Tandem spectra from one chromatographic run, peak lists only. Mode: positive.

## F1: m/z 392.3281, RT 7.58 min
1. pk 262.177 100.0
2. pk 164.100 47.4
3. pk 240.997 25.8
4. pk 221.924 24.9
5. pk 236.942 24.4
6. pk 138.096 23.0
7. pk 147.121 23.0
8. pk 150.031 23.0
9. pk 239.091 22.5
10. pk 335.151 22.5

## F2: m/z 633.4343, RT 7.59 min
1. pk 357.237 100.0
2. pk 356.200 63.5
3. pk 631.271 42.6
4. pk 299.161 37.7
5. pk 361.130 36.1
6. pk 358.220 35.6
7. pk 361.274 31.6
8. pk 300.163 29.5
9. pk 358.231 27.9
10. pk 355.221 27.1

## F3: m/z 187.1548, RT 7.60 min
1. pk 129.069 100.0
2. pk 117.070 91.3
3. pk 131.082 75.1
4. pk 144.087 59.7
5. pk 142.078 59.1
6. pk 115.055 52.3
7. pk 145.098 52.3
8. pk 130.076 50.3
9. pk 157.096 50.3
10. pk 143.084 47.7

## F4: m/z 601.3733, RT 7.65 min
1. pk 325.175 100.0
2. pk 299.160 30.2
3. pk 326.178 26.9
4. pk 300.159 8.8
5. pk 327.182 7.1
6. pk 365.252 6.4
7. pk 123.040 6.1
8. pk 133.099 5.6
9. pk 431.193 5.6
10. pk 301.136 5.4

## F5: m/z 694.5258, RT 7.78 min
1. pk 262.178 100.0
2. pk 392.313 97.6
3. pk 391.242 62.2
4. pk 393.317 57.3
5. pk 325.177 47.6
6. pk 347.187 39.0
7. pk 263.181 36.0
8. pk 392.251 36.0
9. pk 404.677 31.1
10. pk 637.434 31.1

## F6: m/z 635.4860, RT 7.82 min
1. pk 333.275 100.0
2. pk 334.278 35.6
3. pk 325.176 33.4
4. pk 331.219 31.2
5. pk 333.151 20.2
6. pk 633.394 18.9
7. pk 332.226 14.1
8. pk 337.270 13.4
9. pk 205.124 10.8
10. pk 335.227 10.8

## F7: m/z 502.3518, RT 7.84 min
1. pk 438.331 100.0
2. pk 439.335 48.8
3. pk 234.142 39.5
4. pk 267.160 30.7
5. pk 152.068 29.3
6. pk 440.335 27.4
7. pk 398.212 27.0
8. pk 302.206 26.0
9. pk 487.313 26.0
10. pk 344.208 23.7

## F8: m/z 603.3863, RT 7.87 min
1. pk 325.175 100.0
2. pk 301.179 27.9
3. pk 326.180 20.3
4. pk 301.145 13.2
5. pk 302.174 12.9
6. pk 299.191 8.5
7. pk 303.205 7.6
8. pk 269.197 6.7
9. pk 161.056 6.6
10. pk 117.097 6.5

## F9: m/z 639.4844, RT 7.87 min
1. pk 325.175 100.0
2. pk 337.270 39.4
3. pk 326.179 33.8
4. pk 335.216 13.4
5. pk 333.276 12.2
6. pk 338.268 12.0
7. pk 323.195 9.5
8. pk 336.256 9.1
9. pk 334.281 7.4
10. pk 454.074 6.8

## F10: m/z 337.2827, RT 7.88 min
1. pk 224.127 100.0
2. pk 225.129 18.6
3. pk 194.095 10.2
4. pk 109.101 9.6
5. pk 150.096 7.9
6. pk 136.120 7.6
7. pk 275.117 7.2
8. pk 177.167 7.1
9. pk 95.086 6.6
10. pk 294.178 6.6

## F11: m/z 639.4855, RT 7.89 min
1. pk 325.176 100.0
2. pk 337.268 52.9
3. pk 326.177 29.6
4. pk 327.182 17.2
5. pk 325.277 16.3
6. pk 245.230 13.8
7. pk 302.175 12.7
8. pk 334.278 12.7
9. pk 333.277 12.4
10. pk 511.019 12.4

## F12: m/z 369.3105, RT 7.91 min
1. pk 367.190 100.0
2. pk 366.419 48.7
3. pk 191.045 47.0
4. pk 134.105 46.1
5. pk 165.023 45.3
6. pk 114.088 43.6
7. pk 221.130 43.6
8. pk 143.090 42.7
9. pk 133.023 41.0
10. pk 179.145 40.2

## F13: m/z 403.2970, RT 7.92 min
1. pk 367.189 100.0
2. pk 293.192 76.3
3. pk 109.103 72.5
4. pk 401.312 70.0
5. pk 147.113 63.7
6. pk 315.982 63.7
7. pk 313.220 62.5
8. pk 275.159 61.2
9. pk 243.149 60.0
10. pk 97.072 56.2

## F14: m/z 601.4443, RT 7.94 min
1. pk 117.088 100.0
2. pk 169.100 73.3
3. pk 598.493 73.3
4. pk 301.177 70.7
5. pk 583.412 68.0
6. pk 133.065 66.7
7. pk 155.105 65.3
8. pk 403.323 65.3
9. pk 491.139 65.3
10. pk 267.221 64.0

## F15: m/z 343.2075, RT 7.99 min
1. pk 193.048 100.0
2. pk 212.088 89.0
3. pk 163.149 84.1
4. pk 154.098 76.8
5. pk 151.077 70.7
6. pk 141.019 64.6
7. pk 215.101 64.6
8. pk 135.118 63.4
9. pk 275.127 60.9
10. pk 64.914 59.8

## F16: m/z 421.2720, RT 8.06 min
1. pk 153.053 100.0
2. pk 171.136 62.3
3. pk 154.058 50.3
4. pk 419.273 40.3
5. pk 188.105 38.4
6. pk 309.131 38.4
7. pk 107.085 35.2
8. pk 180.039 35.2
9. pk 175.151 34.0
10. pk 191.100 33.3

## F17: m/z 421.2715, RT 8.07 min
1. pk 153.052 100.0
2. pk 419.274 74.2
3. pk 171.063 37.5
4. pk 125.059 34.5
5. pk 309.136 34.1
6. pk 319.199 20.8
7. pk 321.229 20.5
8. pk 108.054 19.7
9. pk 225.117 18.9
10. pk 281.118 18.9

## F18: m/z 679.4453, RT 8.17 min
1. pk 306.903 100.0
2. pk 388.709 93.0
3. pk 209.069 91.3
4. pk 253.075 89.5
5. pk 455.305 84.3
6. pk 592.404 84.3
7. pk 527.302 82.4
8. pk 346.268 80.7
9. pk 417.172 79.0
10. pk 433.247 79.0

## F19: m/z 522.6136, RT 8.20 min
1. pk 139.111 100.0
2. pk 206.107 96.5
3. pk 236.148 93.1
4. pk 273.155 91.3
5. pk 99.043 89.6
6. pk 276.919 89.6
7. pk 475.258 89.6
8. pk 187.096 84.5
9. pk 291.718 84.5
10. pk 278.079 77.6

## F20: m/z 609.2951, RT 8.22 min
1. pk 591.258 100.0
2. pk 592.273 40.8
3. pk 531.240 30.2
4. pk 532.238 25.1
5. pk 560.240 18.0
6. pk 515.246 15.7
7. pk 549.231 13.5
8. pk 549.264 13.3
9. pk 445.244 12.0
10. pk 559.226 12.0

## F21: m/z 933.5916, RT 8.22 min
1. pk 553.253 100.0
2. pk 554.263 41.4
3. pk 555.261 20.0
4. pk 541.123 17.6
5. pk 403.273 16.9
6. pk 426.870 16.9
7. pk 569.228 16.9
8. pk 313.204 16.6
9. pk 319.150 15.2
10. pk 389.196 15.2

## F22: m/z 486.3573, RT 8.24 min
1. pk 422.336 100.0
2. pk 218.146 94.7
3. pk 231.042 65.8
4. pk 355.248 65.8
5. pk 141.095 61.8
6. pk 153.020 60.5
7. pk 179.082 60.5
8. pk 234.126 60.5
9. pk 148.965 59.2
10. pk 427.154 59.2

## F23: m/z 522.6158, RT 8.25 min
1. pk 270.315 100.0
2. pk 279.116 85.4
3. pk 520.326 82.9
4. pk 177.167 75.6
5. pk 151.150 61.0
6. pk 455.261 59.8
7. pk 139.076 54.9
8. pk 181.080 54.9
9. pk 237.108 54.9
10. pk 336.223 54.9

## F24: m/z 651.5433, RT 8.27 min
1. pk 339.286 100.0
2. pk 335.217 80.4
3. pk 336.220 16.9
4. pk 340.290 12.4
5. pk 337.220 4.5
6. pk 336.273 4.4
7. pk 335.020 4.1
8. pk 541.300 3.6
9. pk 337.185 3.2
10. pk 252.177 3.1

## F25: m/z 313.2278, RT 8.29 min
1. pk 99.045 100.0
2. pk 127.039 73.8
3. pk 207.092 50.8
4. pk 149.131 45.1
5. pk 230.099 42.6
6. pk 99.022 41.8
7. pk 221.110 41.0
8. pk 128.051 39.4
9. pk 242.115 37.7
10. pk 243.114 37.7

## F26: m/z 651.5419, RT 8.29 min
1. pk 339.286 100.0
2. pk 335.220 54.6
3. pk 336.219 13.4
4. pk 340.287 13.3
5. pk 336.278 8.7
6. pk 336.779 5.4
7. pk 337.274 3.3
8. pk 361.248 2.7
9. pk 369.188 2.6
10. pk 207.103 2.5

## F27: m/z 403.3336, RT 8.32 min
1. pk 299.224 100.0
2. pk 301.223 41.9
3. pk 281.208 40.9
4. pk 282.217 40.0
5. pk 317.231 35.4
6. pk 98.974 32.1
7. pk 300.230 28.8
8. pk 107.008 24.6
9. pk 196.133 23.7
10. pk 185.063 22.3

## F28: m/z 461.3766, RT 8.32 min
1. pk 459.334 100.0
2. pk 459.375 62.9
3. pk 355.260 60.5
4. pk 459.291 54.1
5. pk 261.192 52.4
6. pk 265.108 48.4
7. pk 207.037 45.2
8. pk 247.167 42.7
9. pk 258.122 41.1
10. pk 345.351 41.1

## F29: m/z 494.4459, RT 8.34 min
1. pk 336.278 100.0
2. pk 336.780 37.8
3. pk 337.275 12.9
4. pk 338.273 11.3
5. pk 492.370 7.6
6. pk 248.131 7.1
7. pk 231.136 5.7
8. pk 266.134 5.4
9. pk 491.335 5.4
10. pk 140.835 5.3

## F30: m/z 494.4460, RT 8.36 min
1. pk 336.278 100.0
2. pk 336.780 46.2
3. pk 337.275 19.4
4. pk 337.787 14.6
5. pk 338.271 11.9
6. pk 272.210 8.5
7. pk 263.203 8.1
8. pk 287.121 8.0
9. pk 329.789 7.8
10. pk 338.777 7.8

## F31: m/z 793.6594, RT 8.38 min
1. pk 221.174 100.0
2. pk 250.176 83.0
3. pk 266.172 65.9
4. pk 362.301 55.0
5. pk 408.308 46.8
6. pk 220.166 45.6
7. pk 236.158 44.1
8. pk 363.305 30.9
9. pk 184.071 25.9
10. pk 222.183 25.0

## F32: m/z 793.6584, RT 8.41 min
1. pk 221.174 100.0
2. pk 250.175 79.9
3. pk 236.158 44.1
4. pk 408.311 41.7
5. pk 251.179 38.5
6. pk 266.173 35.8
7. pk 362.306 34.5
8. pk 222.180 23.8
9. pk 406.294 23.5
10. pk 184.071 23.3

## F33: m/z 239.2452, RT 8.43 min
1. pk 123.115 100.0
2. pk 210.127 46.9
3. pk 134.939 37.7
4. pk 135.000 37.7
5. pk 95.084 36.2
6. pk 107.088 33.1
7. pk 194.089 30.8
8. pk 128.057 29.2
9. pk 156.133 28.5
10. pk 237.120 26.1

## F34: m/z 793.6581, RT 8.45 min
1. pk 250.176 100.0
2. pk 221.174 88.2
3. pk 266.171 49.3
4. pk 362.297 38.9
5. pk 236.160 32.8
6. pk 408.306 29.3
7. pk 251.181 23.6
8. pk 222.180 20.9
9. pk 406.287 14.9
10. pk 407.301 9.7

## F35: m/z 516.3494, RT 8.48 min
1. pk 248.126 100.0
2. pk 266.134 63.0
3. pk 456.307 56.9
4. pk 344.178 56.4
5. pk 202.118 48.3
6. pk 404.200 41.1
7. pk 457.311 24.6
8. pk 267.150 20.6
9. pk 400.245 16.5
10. pk 229.760 16.2

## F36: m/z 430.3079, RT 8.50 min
1. pk 319.165 100.0
2. pk 224.186 82.1
3. pk 318.162 78.5
4. pk 268.009 69.1
5. pk 178.098 67.8
6. pk 170.870 65.4
7. pk 119.113 59.5
8. pk 212.140 59.5
9. pk 427.294 59.5
10. pk 367.220 58.3

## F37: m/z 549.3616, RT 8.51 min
1. pk 437.209 100.0
2. pk 547.355 97.0
3. pk 547.401 84.7
4. pk 304.153 79.6
5. pk 489.316 65.3
6. pk 377.189 64.3
7. pk 261.166 63.3
8. pk 487.411 58.2
9. pk 459.340 56.1
10. pk 250.198 55.1

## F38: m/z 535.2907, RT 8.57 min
1. pk 533.327 100.0
2. pk 533.262 72.1
3. pk 250.183 60.0
4. pk 506.237 48.6
5. pk 533.378 42.9
6. pk 515.242 40.7
7. pk 163.154 38.6
8. pk 124.053 37.9
9. pk 532.371 37.1
10. pk 532.444 37.1

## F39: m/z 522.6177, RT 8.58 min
1. pk 181.080 100.0
2. pk 519.440 81.4
3. pk 217.123 80.0
4. pk 226.954 75.7
5. pk 122.096 74.3
6. pk 221.177 72.9
7. pk 262.105 68.6
8. pk 520.343 68.6
9. pk 163.068 67.2
10. pk 174.133 67.2

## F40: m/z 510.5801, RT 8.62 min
1. pk 508.540 100.0
2. pk 508.333 23.5
3. pk 256.263 19.1
4. pk 107.967 18.8
5. pk 164.926 18.4
6. pk 141.089 18.0
7. pk 211.138 17.3
8. pk 238.147 17.3
9. pk 471.330 17.3
10. pk 316.265 16.9

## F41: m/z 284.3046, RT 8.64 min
1. pk 102.091 100.0
2. pk 116.105 99.4
3. pk 130.118 43.4
4. pk 185.127 40.0
5. pk 146.098 38.9
6. pk 121.100 36.0
7. pk 234.244 33.7
8. pk 149.060 32.0
9. pk 168.958 30.8
10. pk 240.092 28.0

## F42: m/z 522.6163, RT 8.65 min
1. pk 104.106 100.0
2. pk 181.117 100.0
3. pk 378.410 96.3
4. pk 109.068 92.7
5. pk 361.229 92.7
6. pk 519.852 92.7
7. pk 305.140 89.1
8. pk 189.160 87.3
9. pk 207.140 87.3
10. pk 277.203 87.3

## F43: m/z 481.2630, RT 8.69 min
1. pk 177.164 100.0
2. pk 146.077 89.8
3. pk 425.189 86.4
4. pk 181.058 83.0
5. pk 390.045 81.3
6. pk 163.106 78.0
7. pk 123.040 76.3
8. pk 95.082 74.6
9. pk 137.099 74.6
10. pk 155.106 74.6

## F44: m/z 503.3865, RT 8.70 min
1. pk 501.385 100.0
2. pk 503.392 52.2
3. pk 501.432 42.1
4. pk 136.997 40.3
5. pk 303.263 37.7
6. pk 333.306 31.4
7. pk 501.353 31.4
8. pk 193.076 30.2
9. pk 111.121 29.6
10. pk 441.414 29.6

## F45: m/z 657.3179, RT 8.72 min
1. pk 614.287 100.0
2. pk 613.305 87.1
3. pk 655.398 87.1
4. pk 537.248 81.4
5. pk 430.819 74.3
6. pk 257.189 72.9
7. pk 607.281 72.9
8. pk 181.039 70.0
9. pk 377.153 70.0
10. pk 333.131 68.6

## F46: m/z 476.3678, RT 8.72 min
1. pk 473.398 100.0
2. pk 453.326 74.0
3. pk 474.401 56.5
4. pk 435.323 44.3
5. pk 474.361 39.7
6. pk 371.354 38.9
7. pk 149.131 37.4
8. pk 107.967 36.6
9. pk 191.106 34.4
10. pk 250.088 34.4

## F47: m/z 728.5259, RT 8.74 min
1. pk 186.121 100.0
2. pk 117.088 91.2
3. pk 315.227 81.4
4. pk 724.930 75.8
5. pk 505.974 73.7
6. pk 251.888 71.5
7. pk 157.102 70.4
8. pk 247.821 65.9
9. pk 259.155 65.9
10. pk 99.083 61.6

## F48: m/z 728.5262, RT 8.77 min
1. pk 273.182 100.0
2. pk 726.522 75.8
3. pk 222.126 65.9
4. pk 255.137 63.7
5. pk 216.136 58.2
6. pk 557.314 58.2
7. pk 686.422 58.2
8. pk 528.347 54.9
9. pk 251.816 53.8
10. pk 290.163 53.8

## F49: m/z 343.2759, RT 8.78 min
1. pk 145.102 100.0
2. pk 147.114 84.9
3. pk 121.099 76.7
4. pk 131.089 56.6
5. pk 135.116 50.3
6. pk 107.087 49.7
7. pk 187.147 49.0
8. pk 175.144 47.2
9. pk 227.180 45.3
10. pk 76.883 37.1

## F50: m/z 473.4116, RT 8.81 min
1. pk 471.379 100.0
2. pk 405.189 94.8
3. pk 471.297 79.0
4. pk 361.152 77.6
5. pk 306.088 69.8
6. pk 358.307 68.4
7. pk 363.180 68.4
8. pk 179.108 65.8
9. pk 319.107 65.8
10. pk 311.849 64.5

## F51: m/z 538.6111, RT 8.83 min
1. pk 536.610 100.0
2. pk 496.255 40.0
3. pk 256.257 33.0
4. pk 536.273 32.6
5. pk 220.932 25.6
6. pk 223.132 25.6
7. pk 520.578 24.7
8. pk 353.269 22.8
9. pk 302.095 22.3
10. pk 191.178 21.9

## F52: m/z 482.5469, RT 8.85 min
1. pk 254.280 100.0
2. pk 258.277 88.1
3. pk 464.511 49.1
4. pk 465.521 39.6
5. pk 329.125 37.7
6. pk 123.077 37.1
7. pk 466.510 37.1
8. pk 480.507 35.8
9. pk 137.135 35.2
10. pk 111.121 33.3

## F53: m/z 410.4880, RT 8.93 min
1. pk 100.081 100.0
2. pk 255.149 100.0
3. pk 296.119 100.0
4. pk 125.056 93.8
5. pk 249.094 93.8
6. pk 270.330 91.7
7. pk 372.155 91.7
8. pk 178.100 89.6
9. pk 136.115 87.5
10. pk 325.168 87.5

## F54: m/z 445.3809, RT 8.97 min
1. pk 443.303 100.0
2. pk 145.099 83.2
3. pk 443.345 63.7
4. pk 165.092 45.1
5. pk 143.941 42.5
6. pk 379.247 39.8
7. pk 141.061 38.9
8. pk 119.085 38.1
9. pk 277.178 38.1
10. pk 123.110 37.2

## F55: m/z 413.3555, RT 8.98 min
1. pk 173.128 100.0
2. pk 109.100 77.0
3. pk 149.129 64.6
4. pk 199.143 50.4
5. pk 297.224 48.7
6. pk 277.101 47.8
7. pk 212.152 46.9
8. pk 411.475 46.0
9. pk 105.072 45.1
10. pk 251.169 45.1

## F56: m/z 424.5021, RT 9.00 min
1. pk 137.131 100.0
2. pk 183.067 100.0
3. pk 203.166 93.9
4. pk 155.080 91.8
5. pk 112.985 89.8
6. pk 289.018 89.8
7. pk 110.105 87.8
8. pk 137.094 87.8
9. pk 264.938 87.8
10. pk 95.082 81.6

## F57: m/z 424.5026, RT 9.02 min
1. pk 175.117 100.0
2. pk 159.120 91.8
3. pk 253.132 85.2
4. pk 346.375 85.2
5. pk 270.310 83.6
6. pk 142.945 82.0
7. pk 153.057 78.7
8. pk 163.152 78.7
9. pk 325.288 78.7
10. pk 344.197 78.7

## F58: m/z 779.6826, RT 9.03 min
1. pk 367.317 100.0
2. pk 368.319 30.9
3. pk 365.298 20.6
4. pk 369.324 12.0
5. pk 226.946 8.9
6. pk 350.343 7.4
7. pk 425.301 7.1
8. pk 689.821 7.1
9. pk 370.305 6.3
10. pk 249.211 6.0

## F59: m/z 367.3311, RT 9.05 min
1. pk 135.114 100.0
2. pk 210.127 74.3
3. pk 263.154 72.9
4. pk 309.174 71.6
5. pk 365.205 71.6
6. pk 131.080 68.9
7. pk 275.160 68.9
8. pk 128.951 64.8
9. pk 245.065 62.2
10. pk 239.129 60.8

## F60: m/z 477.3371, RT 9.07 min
1. pk 365.192 100.0
2. pk 153.050 61.6
3. pk 475.301 34.1
4. pk 257.135 27.6
5. pk 475.392 27.2
6. pk 277.171 25.4
7. pk 475.354 24.1
8. pk 137.132 23.7
9. pk 248.188 22.9
10. pk 123.044 22.4

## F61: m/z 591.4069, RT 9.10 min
1. pk 482.529 100.0
2. pk 589.404 76.2
3. pk 589.370 55.6
4. pk 547.049 52.4
5. pk 476.949 51.6
6. pk 420.341 46.8
7. pk 205.154 44.4
8. pk 589.514 43.7
9. pk 350.317 42.9
10. pk 146.089 42.1

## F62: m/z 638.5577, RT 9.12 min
1. pk 605.272 100.0
2. pk 545.250 44.8
3. pk 557.442 44.3
4. pk 477.321 40.2
5. pk 635.394 35.1
6. pk 98.034 31.0
7. pk 262.132 29.3
8. pk 261.156 27.0
9. pk 280.158 27.0
10. pk 525.132 27.0

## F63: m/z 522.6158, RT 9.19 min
1. pk 520.410 100.0
2. pk 289.214 97.1
3. pk 465.518 97.1
4. pk 99.049 85.5
5. pk 464.516 85.5
6. pk 510.151 82.6
7. pk 301.173 72.5
8. pk 255.305 71.0
9. pk 123.123 68.1
10. pk 270.318 68.1

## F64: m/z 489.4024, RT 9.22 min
1. pk 361.191 100.0
2. pk 487.375 69.2
3. pk 417.248 47.5
4. pk 362.197 28.5
5. pk 305.126 24.3
6. pk 418.247 23.6
7. pk 345.253 20.9
8. pk 377.220 19.8
9. pk 487.506 18.2
10. pk 300.917 17.5

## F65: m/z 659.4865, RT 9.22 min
1. pk 465.334 100.0
2. pk 599.435 81.1
3. pk 495.304 80.0
4. pk 657.482 78.9
5. pk 269.149 76.7
6. pk 657.522 74.4
7. pk 413.259 70.0
8. pk 559.430 65.6
9. pk 398.240 64.5
10. pk 305.116 60.0

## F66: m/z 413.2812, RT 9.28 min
1. pk 109.098 100.0
2. pk 301.137 75.1
3. pk 189.010 56.2
4. pk 157.110 24.1
5. pk 136.124 22.9
6. pk 187.118 22.5
7. pk 249.116 22.5
8. pk 177.097 21.7
9. pk 141.125 19.7
10. pk 213.138 19.7

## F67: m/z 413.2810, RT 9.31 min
1. pk 109.100 100.0
2. pk 137.060 31.3
3. pk 189.007 28.1
4. pk 173.132 21.3
5. pk 275.282 20.1
6. pk 157.048 18.9
7. pk 311.252 18.5
8. pk 259.165 18.1
9. pk 357.201 18.1
10. pk 383.184 18.1

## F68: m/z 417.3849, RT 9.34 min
1. pk 168.966 100.0
2. pk 233.113 71.4
3. pk 415.290 71.4
4. pk 161.094 70.0
5. pk 265.176 70.0
6. pk 275.173 65.7
7. pk 149.128 62.9
8. pk 415.260 62.9
9. pk 205.069 61.4
10. pk 331.300 60.0

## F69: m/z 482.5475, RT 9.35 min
1. pk 254.282 100.0
2. pk 464.518 74.8
3. pk 258.277 47.3
4. pk 374.227 31.8
5. pk 282.313 26.9
6. pk 286.307 25.4
7. pk 465.519 22.7
8. pk 255.285 21.1
9. pk 230.245 17.2
10. pk 240.264 17.0

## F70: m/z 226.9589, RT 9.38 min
1. pk 141.024 100.0
2. pk 189.147 100.0
3. pk 114.093 97.8
4. pk 159.120 97.8
5. pk 98.095 95.7
6. pk 167.057 95.7
7. pk 158.089 80.8
8. pk 207.157 80.8
9. pk 208.058 78.7
10. pk 93.055 72.3

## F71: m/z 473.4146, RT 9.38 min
1. pk 172.113 100.0
2. pk 471.380 40.7
3. pk 471.307 36.4
4. pk 471.263 35.2
5. pk 120.912 34.5
6. pk 95.086 33.3
7. pk 265.179 32.1
8. pk 360.346 32.1
9. pk 125.102 31.5
10. pk 181.042 30.9

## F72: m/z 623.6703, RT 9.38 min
1. pk 286.309 100.0
2. pk 338.341 63.0
3. pk 621.424 27.9
4. pk 287.313 19.1
5. pk 216.919 18.3
6. pk 268.261 15.0
7. pk 151.148 14.6
8. pk 268.296 14.4
9. pk 284.291 11.8
10. pk 321.314 11.8

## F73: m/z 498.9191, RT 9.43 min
1. pk 226.950 100.0
2. pk 158.961 32.7
3. pk 497.315 27.8
4. pk 496.277 23.6
5. pk 405.494 18.1
6. pk 211.104 17.5
7. pk 251.129 17.5
8. pk 496.539 17.5
9. pk 496.360 17.2
10. pk 308.202 16.5

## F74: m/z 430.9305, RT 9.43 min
1. pk 226.952 100.0
2. pk 158.963 90.2
3. pk 429.328 66.5
4. pk 429.299 57.9
5. pk 429.360 53.3
6. pk 236.137 44.1
7. pk 429.255 39.5
8. pk 429.340 39.5
9. pk 429.308 37.5
10. pk 372.288 33.6

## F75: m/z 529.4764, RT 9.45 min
1. pk 527.435 100.0
2. pk 527.391 92.8
3. pk 109.099 67.0
4. pk 219.134 59.8
5. pk 398.352 57.7
6. pk 487.284 57.7
7. pk 226.947 54.6
8. pk 175.154 52.6
9. pk 205.123 52.6
10. pk 527.288 52.6

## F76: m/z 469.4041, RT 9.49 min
1. pk 466.526 100.0
2. pk 467.540 85.0
3. pk 181.128 83.6
4. pk 401.233 80.6
5. pk 361.260 77.6
6. pk 273.143 76.1
7. pk 202.894 74.6
8. pk 221.193 74.6
9. pk 466.569 74.6
10. pk 124.044 71.6

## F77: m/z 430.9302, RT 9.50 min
1. pk 158.963 100.0
2. pk 375.223 41.6
3. pk 149.097 31.2
4. pk 261.146 28.7
5. pk 343.227 27.2
6. pk 313.293 25.2
7. pk 429.294 25.2
8. pk 189.169 24.8
9. pk 133.097 23.3
10. pk 317.208 23.3

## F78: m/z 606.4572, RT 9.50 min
1. pk 322.162 100.0
2. pk 276.159 36.5
3. pk 603.461 31.1
4. pk 304.149 29.2
5. pk 388.282 27.9
6. pk 604.506 27.9
7. pk 167.127 26.5
8. pk 342.232 24.7
9. pk 604.435 24.7
10. pk 461.364 24.2

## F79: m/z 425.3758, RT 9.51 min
1. pk 193.084 100.0
2. pk 293.182 96.2
3. pk 205.984 94.3
4. pk 270.285 94.3
5. pk 294.987 90.6
6. pk 382.285 90.6
7. pk 371.151 84.9
8. pk 423.215 84.9
9. pk 123.126 83.0
10. pk 187.023 83.0

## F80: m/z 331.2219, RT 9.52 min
1. pk 304.151 100.0
2. pk 164.040 90.0
3. pk 158.114 86.0
4. pk 229.103 86.0
5. pk 201.044 84.0
6. pk 288.308 84.0
7. pk 218.872 78.0
8. pk 172.106 72.0
9. pk 275.153 72.0
10. pk 329.202 48.0

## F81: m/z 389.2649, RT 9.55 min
1. pk 123.077 100.0
2. pk 263.118 69.1
3. pk 269.245 64.2
4. pk 149.021 60.5
5. pk 259.203 59.3
6. pk 261.145 58.0
7. pk 237.150 54.3
8. pk 125.021 53.1
9. pk 149.028 53.1
10. pk 122.096 51.9

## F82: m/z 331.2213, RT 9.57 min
1. pk 240.268 100.0
2. pk 181.954 63.0
3. pk 288.112 61.7
4. pk 96.082 60.3
5. pk 231.747 57.6
6. pk 147.113 56.2
7. pk 193.048 53.4
8. pk 123.079 52.1
9. pk 312.348 46.6
10. pk 287.845 45.2

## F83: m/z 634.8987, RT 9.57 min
1. pk 226.949 100.0
2. pk 362.923 96.0
3. pk 632.498 63.3
4. pk 632.538 53.3
5. pk 158.963 50.0
6. pk 631.500 48.0
7. pk 355.862 42.0
8. pk 94.878 40.0
9. pk 215.144 37.3
10. pk 226.882 37.3

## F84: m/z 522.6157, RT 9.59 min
1. pk 278.134 100.0
2. pk 250.144 98.5
3. pk 481.249 77.2
4. pk 109.097 72.5
5. pk 252.879 68.5
6. pk 296.148 64.6
7. pk 191.108 63.8
8. pk 464.522 62.2
9. pk 185.112 55.9
10. pk 165.172 45.7

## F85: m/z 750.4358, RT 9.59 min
1. pk 709.380 100.0
2. pk 711.375 69.2
3. pk 710.378 39.8
4. pk 712.384 39.0
5. pk 226.950 27.6
6. pk 746.809 18.6
7. pk 483.544 18.3
8. pk 413.262 17.2
9. pk 510.563 16.3
10. pk 207.137 16.0

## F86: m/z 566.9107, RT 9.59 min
1. pk 226.949 100.0
2. pk 521.579 18.7
3. pk 526.320 14.0
4. pk 294.935 13.1
5. pk 362.933 13.1
6. pk 563.380 12.3
7. pk 548.568 11.4
8. pk 186.120 10.5
9. pk 541.106 10.5
10. pk 561.254 9.8

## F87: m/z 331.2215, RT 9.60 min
1. pk 192.145 100.0
2. pk 45.936 93.5
3. pk 274.121 86.9
4. pk 136.092 82.6
5. pk 241.269 80.4
6. pk 256.185 71.8
7. pk 307.095 60.9
8. pk 286.153 56.5
9. pk 197.057 45.6
10. pk 263.118 45.6

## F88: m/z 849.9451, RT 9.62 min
1. pk 510.559 100.0
2. pk 511.562 50.1
3. pk 226.952 15.0
4. pk 511.494 11.2
5. pk 452.530 10.8
6. pk 295.946 10.6
7. pk 335.257 10.6
8. pk 362.922 10.6
9. pk 430.919 10.4
10. pk 847.624 10.0

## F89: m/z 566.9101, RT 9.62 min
1. pk 226.950 100.0
2. pk 520.581 48.1
3. pk 282.312 44.0
4. pk 521.578 40.6
5. pk 565.353 31.3
6. pk 158.959 26.5
7. pk 549.576 24.4
8. pk 563.378 23.7
9. pk 564.418 23.4
10. pk 564.368 22.7

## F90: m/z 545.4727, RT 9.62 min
1. pk 543.436 100.0
2. pk 193.080 50.0
3. pk 543.340 43.6
4. pk 527.447 40.3
5. pk 158.961 35.5
6. pk 483.380 35.5
7. pk 483.454 30.1
8. pk 471.367 28.0
9. pk 193.043 27.4
10. pk 335.778 26.9

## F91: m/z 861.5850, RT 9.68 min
1. pk 581.231 100.0
2. pk 415.178 86.1
3. pk 471.231 81.4
4. pk 466.537 78.5
5. pk 527.302 77.7
6. pk 528.300 51.8
7. pk 472.243 39.1
8. pk 619.291 35.8
9. pk 416.179 31.0
10. pk 382.393 25.2

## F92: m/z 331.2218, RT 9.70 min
1. pk 107.965 100.0
2. pk 224.014 100.0
3. pk 97.062 93.9
4. pk 83.925 91.9
5. pk 213.235 89.8
6. pk 247.133 89.8
7. pk 138.092 87.8
8. pk 148.871 79.6
9. pk 137.092 77.5
10. pk 283.151 69.4

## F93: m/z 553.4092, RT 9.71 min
1. pk 313.179 100.0
2. pk 314.181 61.7
3. pk 551.346 48.2
4. pk 550.634 34.3
5. pk 481.996 23.4
6. pk 303.305 21.9
7. pk 551.639 21.5
8. pk 263.199 20.8
9. pk 551.606 20.8
10. pk 316.185 20.4

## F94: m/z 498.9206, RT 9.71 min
1. pk 226.950 100.0
2. pk 158.965 39.6
3. pk 496.823 27.0
4. pk 497.369 20.5
5. pk 496.271 19.7
6. pk 495.568 18.8
7. pk 192.115 16.4
8. pk 385.698 16.4
9. pk 215.134 15.5
10. pk 467.800 14.4

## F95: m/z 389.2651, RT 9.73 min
1. pk 387.233 100.0
2. pk 341.187 65.7
3. pk 347.143 44.2
4. pk 348.301 43.2
5. pk 332.195 42.3
6. pk 109.093 41.4
7. pk 151.038 39.6
8. pk 151.109 38.7
9. pk 55.955 37.8
10. pk 249.180 37.8

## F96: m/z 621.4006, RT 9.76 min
1. pk 551.292 100.0
2. pk 619.421 98.8
3. pk 133.093 90.5
4. pk 226.950 72.6
5. pk 503.312 66.7
6. pk 619.454 65.5
7. pk 247.117 61.9
8. pk 333.274 60.7
9. pk 433.264 60.7
10. pk 619.884 60.7

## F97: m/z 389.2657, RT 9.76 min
1. pk 331.267 100.0
2. pk 127.115 88.3
3. pk 133.100 85.0
4. pk 387.193 80.0
5. pk 261.156 76.6
6. pk 319.182 76.6
7. pk 387.236 73.3
8. pk 351.208 71.6
9. pk 103.014 70.0
10. pk 225.093 70.0

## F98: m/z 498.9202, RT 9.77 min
1. pk 226.950 100.0
2. pk 496.328 55.1
3. pk 158.960 36.0
4. pk 497.381 25.4
5. pk 496.835 25.1
6. pk 343.145 23.1
7. pk 496.258 21.4
8. pk 496.554 19.1
9. pk 383.867 18.2
10. pk 477.479 18.2

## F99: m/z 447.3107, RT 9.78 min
1. pk 445.358 100.0
2. pk 445.293 88.2
3. pk 298.121 63.6
4. pk 319.118 56.4
5. pk 333.205 52.7
6. pk 354.262 50.9
7. pk 445.279 50.0
8. pk 189.062 43.6
9. pk 207.066 43.6
10. pk 419.346 43.6

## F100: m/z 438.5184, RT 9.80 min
1. pk 214.255 100.0
2. pk 164.082 54.5
3. pk 214.936 49.1
4. pk 175.033 46.3
5. pk 370.210 44.5
6. pk 109.102 43.6
7. pk 251.129 41.8
8. pk 232.907 40.9
9. pk 179.101 40.0
10. pk 189.013 40.0

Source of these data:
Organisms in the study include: Acropora, Porites
Instrument: maXis
Study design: Coral holobionts on remote reef islands were sampled along transects across the interface with competing algae or other corals. Samples A to E run from coral, through the interaction zone, into the competitor. The study tests how self versus non-self interactions change the coral metabolome.
Sample: material: coral or algae tissue disc; setting: Vostok island; method: maXis qTOF positive mode; transect sample: C; extract: 70% methanol
Data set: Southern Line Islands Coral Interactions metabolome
